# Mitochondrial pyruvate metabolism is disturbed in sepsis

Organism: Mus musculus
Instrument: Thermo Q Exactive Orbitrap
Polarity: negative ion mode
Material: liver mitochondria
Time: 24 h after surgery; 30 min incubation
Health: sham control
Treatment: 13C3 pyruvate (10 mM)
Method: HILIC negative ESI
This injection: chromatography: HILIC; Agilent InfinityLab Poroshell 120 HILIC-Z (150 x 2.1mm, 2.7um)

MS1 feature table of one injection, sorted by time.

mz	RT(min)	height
140.108	7.34	2.8e6
316.120	7.37	6.4e5
271.939	7.41	4.8e6
353.941	7.42	6.8e5
202.987	7.48	7.2e5
251.103	7.50	2.0e6
303.959	7.50	1.4e6
221.092	7.50	4.8e5
411.934	7.50	4.6e5
236.970	7.61	1.5e7
279.133	7.61	6.4e5
115.921	7.70	6.1e6
292.129	7.71	2.7e6
247.111	7.73	3.0e6
224.059	7.74	1.3e6
115.921	7.76	6.3e6
195.050	7.76	2.9e6
115.921	7.81	7.2e6
127.001	7.82	3.8e6
236.970	7.83	1.5e7
324.091	7.97	4.6e5
130.087	7.98	6.8e5
113.024	7.99	2.4e6
135.030	7.99	6.4e5
233.096	7.99	5.7e5
318.227	8.00	1.0e6
372.187	8.01	7.8e5
115.921	8.03	7.7e6
134.047	8.07	1.2e7
118.030	8.13	7.3e5
115.921	8.16	8.7e6
206.049	8.18	9.6e5
236.111	8.20	6.5e5
235.108	8.23	5.2e6
159.122	8.24	5.6e5
326.098	8.24	4.6e5
240.121	8.27	6.5e5
326.098	8.27	6.1e5
223.019	8.28	2.5e6
340.087	8.28	4.9e5
